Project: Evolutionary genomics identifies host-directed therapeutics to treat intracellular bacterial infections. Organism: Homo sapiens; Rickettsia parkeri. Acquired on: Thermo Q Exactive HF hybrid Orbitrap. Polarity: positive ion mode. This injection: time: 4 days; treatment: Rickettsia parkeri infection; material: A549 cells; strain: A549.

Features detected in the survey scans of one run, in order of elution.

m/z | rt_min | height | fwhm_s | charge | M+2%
367.3361 | 3.41 | 2.5e6 | 3 | 1 | 5
401.3413 | 3.46 | 1.2e6 | 3 | 1 | -
782.5693 | 3.47 | 1.3e6 | 5 | 1 | -
659.4815 | 3.48 | 1.1e6 | 2 | 2 | -
472.4110 | 3.49 | 9.8e5 | 2 | 1 | -
459.4153 | 3.49 | 1.3e6 | 2 | 1 | -
501.4623 | 3.49 | 9.2e5 | 2 | 1 | -
732.5537 | 3.50 | 2.7e6 | 7 | 1 | -
784.5841 | 3.50 | 2.6e6 | 3 | 1 | -
637.4680 | 3.50 | 1.6e6 | 3 | 2 | -
256.2269 | 3.50 | 9.4e5 | 2 | 1 | -
734.5689 | 3.51 | 1.1e7 | 3 | 1 | 12
441.3547 | 3.51 | 3.0e6 | 3 | 1 | -
409.4514 | 3.51 | 1.4e6 | 2 | 1 | -
756.5507 | 3.51 | 1.2e6 | 2 | 1 | -
615.4549 | 3.52 | 2.2e6 | 2 | 2 | -
798.5881 | 3.52 | 1.8e6 | 2 | 1 | -
778.5230 | 3.52 | 9.0e5 | 5 | 1 | -
464.3734 | 3.52 | 1.2e7 | 3 | 1 | 5
429.2401 | 3.52 | 9.6e6 | 3 | 1 | 7
422.3262 | 3.52 | 5.9e6 | 3 | 1 | 4
279.1589 | 3.52 | 4.3e6 | 3 | 1 | -
450.3574 | 3.52 | 4.2e6 | 3 | 1 | -
454.2925 | 3.52 | 3.4e6 | 3 | 1 | -
593.4418 | 3.52 | 2.6e6 | 3 | 2 | -
449.3373 | 3.52 | 2.2e6 | 3 | 1 | -
435.3218 | 3.52 | 1.8e6 | 3 | - | -
261.1484 | 3.52 | 1.2e6 | 3 | - | -
571.4291 | 3.54 | 2.7e6 | 2 | 2 | -
746.5329 | 3.54 | 1.1e6 | 11 | - | -
371.3156 | 3.54 | 1.0e6 | 3 | - | -
549.4161 | 3.55 | 1.8e6 | 3 | 2 | -
740.5227 | 3.55 | 1.1e6 | 2 | 1 | -
527.4031 | 3.57 | 1.3e6 | 3 | 2 | -
505.3897 | 3.59 | 1.0e6 | 3 | 2 | -
748.5486 | 3.61 | 4.2e6 | 6 | 1 | -
632.4651 | 3.62 | 2.4e6 | 3 | 1 | 9
580.4339 | 3.62 | 1.8e6 | 3 | 1 | 6
368.4250 | 3.64 | 8.9e6 | 3 | 1 | 4
510.4521 | 3.65 | 9.9e5 | 4 | 1 | -
606.4496 | 3.66 | 8.1e6 | 4 | 1 | 7
748.5852 | 3.66 | 2.6e6 | 4 | 1 | 12
628.4316 | 3.66 | 1.0e6 | 4 | 1 | 6
784.5130 | 3.69 | 1.2e6 | 3 | 1 | -
538.3871 | 3.70 | 1.9e6 | 3 | 1 | 7
647.5126 | 3.72 | 8.0e6 | 3 | 1 | 8
683.3139 | 3.72 | 1.4e6 | 3 | 1 | -
632.4653 | 3.73 | 1.0e7 | 3 | 1 | 9
385.2737 | 3.73 | 6.6e6 | 3 | 1 | 4
889.4992 | 3.73 | 5.9e6 | 3 | 1 | 19
564.4027 | 3.73 | 3.7e6 | 4 | 1 | 8
968.6380 | 3.73 | 1.4e6 | 3 | 1 | 17
912.5750 | 3.73 | 1.3e6 | 3 | 1 | 17
911.4814 | 3.73 | 1.2e6 | 4 | 1 | 19
954.6223 | 3.73 | 1.2e6 | 2 | 1 | 22
867.5173 | 3.73 | 2.8e6 | 3 | 1 | 19
772.5487 | 3.73 | 1.7e6 | 7 | - | -
775.5681 | 3.73 | 1.5e6 | 4 | - | -
722.5335 | 3.75 | 2.6e6 | 3 | 1 | 12
810.5284 | 3.77 | 9.4e6 | 6 | 1 | 14
815.4838 | 3.77 | 2.3e6 | 5 | 1 | 15
734.5695 | 3.78 | 4.3e6 | 4 | 1 | -
786.6007 | 3.78 | 2.8e6 | 4 | 1 | 11
793.5019 | 3.78 | 1.4e6 | 6 | - | -
736.5849 | 3.78 | 5.0e6 | 3 | 1 | 10
536.4443 | 3.78 | 2.8e6 | 3 | 1 | 7
236.1678 | 3.78 | 9.2e5 | 10 | 1 | -
360.3236 | 3.79 | 6.3e6 | 2 | 1 | -
750.5633 | 3.79 | 1.8e6 | 7 | 1 | 13
348.2016 | 3.79 | 1.5e6 | 89 | - | -
697.6583 | 3.79 | 1.4e6 | 2 | 1 | -
758.5691 | 3.80 | 1.9e6 | 3 | 1 | -
419.3156 | 3.80 | 1.5e6 | 16 | 1 | -
760.5855 | 3.81 | 1.0e7 | 3 | 1 | -
564.4392 | 3.81 | 2.6e6 | 3 | 1 | -
695.5104 | 3.81 | 2.2e6 | 3 | 1 | 9
311.2579 | 3.81 | 1.6e6 | 6 | 1 | -
782.5679 | 3.81 | 1.7e6 | 4 | 1 | -
700.4915 | 3.81 | 1.2e6 | 18 | - | -
650.4761 | 3.82 | 6.7e6 | 3 | 1 | 9
748.5492 | 3.83 | 5.3e6 | 8 | 1 | -
784.5834 | 3.84 | 2.5e6 | 4 | 1 | -
722.5341 | 3.84 | 1.1e6 | 4 | 1 | -
886.5594 | 3.85 | 1.4e6 | 4 | 1 | 21
736.5137 | 3.86 | 1.6e6 | 6 | 1 | -
776.5799 | 3.86 | 8.1e6 | 5 | 1 | 12
566.4547 | 3.87 | 1.1e7 | 4 | 1 | 6
860.5440 | 3.87 | 2.7e6 | 3 | 1 | -
836.5439 | 3.88 | 1.1e7 | 4 | 1 | 17
841.4992 | 3.88 | 2.2e6 | 4 | 1 | 24
862.5578 | 3.88 | 1.5e6 | 3 | 1 | -
819.5174 | 3.88 | 1.4e6 | 4 | 1 | 12
337.2735 | 3.88 | 1.4e6 | 9 | 1 | -
660.5128 | 3.88 | 9.3e5 | 3 | 1 | -
436.4150 | 3.89 | 1.7e6 | 3 | 1 | -
592.4704 | 3.89 | 1.3e6 | 3 | 1 | 8
806.5545 | 3.90 | 2.1e6 | 3 | 1 | 14
620.4655 | 3.90 | 1.1e6 | 3 | 1 | -
522.3922 | 3.92 | 2.6e6 | 4 | 1 | -
384.3837 | 3.92 | 3.2e6 | 4 | 1 | 3
824.5302 | 3.97 | 2.9e6 | 4 | 1 | 15
661.5280 | 3.98 | 1.1e7 | 3 | 1 | 9
762.6003 | 3.98 | 6.1e6 | 4 | 1 | 14
750.5639 | 3.98 | 3.3e6 | 4 | 1 | 12
547.4719 | 3.98 | 1.3e6 | 5 | 1 | 10
698.4736 | 3.98 | 1.2e6 | 7 | 1 | -
886.5592 | 3.98 | 1.1e7 | 3 | 1 | 18
762.5296 | 3.98 | 2.6e6 | 8 | 1 | -
869.5324 | 3.98 | 1.1e6 | 3 | 1 | 18
387.2894 | 3.98 | 1.1e6 | 3 | 1 | -
802.5952 | 3.99 | 3.9e6 | 5 | 1 | -
786.6002 | 3.99 | 2.8e6 | 4 | 1 | -
891.5145 | 3.99 | 1.7e6 | 3 | 1 | 19
385.2734 | 3.99 | 1.5e6 | 4 | 1 | -
699.5439 | 3.99 | 1.4e6 | 4 | 1 | -
784.5485 | 4.00 | 1.4e6 | 3 | 1 | -
774.6008 | 4.00 | 9.1e5 | 4 | 1 | -
862.5592 | 4.01 | 4.4e6 | 4 | 1 | 19
934.6403 | 4.02 | 1.9e6 | 3 | 1 | 25
547.5197 | 4.02 | 1.8e6 | 3 | 1 | -
804.6085 | 4.02 | 1.4e6 | 5 | 1 | 13
792.5748 | 4.02 | 1.3e6 | 6 | 1 | 17
874.5466 | 4.02 | 1.2e6 | 9 | 1 | -
774.2808 | 4.02 | 1.1e6 | 4 | 1 | -
726.5069 | 4.03 | 2.5e6 | 22 | 1 | -
436.4148 | 4.03 | 2.4e6 | 3 | 1 | -
536.5039 | 4.03 | 1.2e6 | 6 | 1 | -
494.4680 | 4.03 | 1.2e6 | 3 | 1 | -
523.5196 | 4.03 | 9.8e5 | 4 | - | -
788.6156 | 4.04 | 4.6e6 | 4 | 1 | 16
750.5641 | 4.04 | 2.6e6 | 4 | 1 | 13
798.5623 | 4.05 | 5.2e6 | 4 | 1 | -
724.4889 | 4.05 | 3.3e6 | 8 | 1 | -
719.5698 | 4.05 | 2.0e6 | 6 | 1 | -
772.5500 | 4.06 | 1.7e6 | 4 | 1 | -
760.5549 | 4.06 | 1.5e6 | 8 | - | -
788.5448 | 4.06 | 2.5e6 | 12 | 1 | -
698.4732 | 4.06 | 9.9e5 | 3 | 1 | -
664.4911 | 4.07 | 1.2e6 | 4 | 1 | -
781.5427 | 4.07 | 1.1e6 | 4 | - | -
774.5644 | 4.08 | 5.5e6 | 6 | 1 | -
687.5435 | 4.08 | 3.0e6 | 4 | 1 | 9
691.5388 | 4.09 | 1.5e6 | 4 | 1 | 12
708.5533 | 4.10 | 9.6e5 | 4 | 1 | 16
795.5165 | 4.11 | 1.4e6 | 4 | 1 | 14
736.5118 | 4.11 | 1.1e6 | 4 | 1 | -
812.5435 | 4.12 | 8.9e6 | 4 | 1 | -
817.4985 | 4.12 | 1.5e6 | 4 | 1 | -
313.2734 | 4.12 | 1.3e6 | 6 | 1 | -
752.5222 | 4.12 | 8.9e6 | 4 | 1 | -
711.3446 | 4.12 | 2.2e6 | 5 | 1 | -
888.5746 | 4.12 | 1.7e6 | 4 | 1 | 21
739.3763 | 4.12 | 9.4e5 | 4 | 1 | -
538.4831 | 4.15 | 2.5e6 | 4 | 1 | -
1378.7816 | 4.15 | 2.4e6 | 4 | 1 | 47
512.4675 | 4.15 | 1.7e6 | 4 | 1 | -
714.5066 | 4.15 | 1.1e6 | 10 | 1 | -
1356.8001 | 4.15 | 4.7e6 | 4 | 1 | 35
1373.8267 | 4.15 | 3.7e6 | 4 | 1 | 35
580.4701 | 4.16 | 3.7e6 | 4 | 1 | 8
762.6002 | 4.16 | 2.2e6 | 5 | - | -
732.4812 | 4.16 | 1.6e6 | 12 | 1 | -
784.5849 | 4.16 | 1.6e6 | 5 | - | -
800.5794 | 4.17 | 3.7e6 | 10 | 1 | -
738.5292 | 4.18 | 3.1e6 | 4 | 1 | 53
908.6376 | 4.18 | 2.4e6 | 4 | 1 | -
717.5542 | 4.18 | 9.8e6 | 3 | 1 | 11
843.5142 | 4.18 | 4.8e6 | 4 | 1 | 20
721.5011 | 4.18 | 1.5e6 | 4 | 1 | -
812.6137 | 4.18 | 1.5e6 | 8 | - | -
1455.0061 | 4.18 | 9.6e5 | 3 | - | -
339.2891 | 4.19 | 9.9e6 | 4 | 1 | 3
821.5326 | 4.19 | 9.6e6 | 4 | 1 | 15
385.2734 | 4.19 | 9.4e6 | 3 | 1 | -
662.5116 | 4.19 | 5.4e6 | 8 | - | -
866.5904 | 4.19 | 3.5e6 | 3 | 1 | 14
922.6531 | 4.19 | 2.5e6 | 4 | 1 | 18
803.5201 | 4.19 | 2.3e6 | 4 | 1 | -
775.5675 | 4.19 | 2.2e6 | 4 | - | -
814.6304 | 4.19 | 1.7e6 | 4 | 1 | -
732.5555 | 4.19 | 1.7e6 | 7 | 1 | -
700.4914 | 4.19 | 1.5e6 | 4 | 1 | -
763.6038 | 4.19 | 1.2e6 | 7 | - | -
942.6065 | 4.19 | 1.2e6 | 4 | 1 | -
1549.0473 | 4.20 | 3.5e6 | 4 | 1 | 51
764.6151 | 4.20 | 3.2e6 | 3 | 1 | 14
734.5684 | 4.20 | 3.0e6 | 4 | 1 | -
1175.7032 | 4.20 | 1.5e6 | 4 | 1 | 29
786.6013 | 4.20 | 1.5e6 | 2 | 1 | -
810.6011 | 4.20 | 1.5e6 | 7 | 1 | -
879.5858 | 4.20 | 1.3e6 | 3 | 1 | -
1170.7476 | 4.21 | 1.9e6 | 3 | 1 | 35
1523.0318 | 4.21 | 1.7e6 | 4 | 1 | 54
569.5142 | 4.21 | 1.5e6 | 3 | 1 | -
301.7879 | 4.21 | 1.2e6 | 4 | - | -
788.6161 | 4.21 | 5.4e6 | 7 | 1 | -
712.5267 | 4.21 | 2.8e6 | 4 | 1 | -
660.4958 | 4.21 | 1.6e6 | 7 | 1 | -
746.5337 | 4.22 | 1.1e6 | 9 | - | -
1496.0676 | 4.23 | 2.4e6 | 4 | 1 | 45
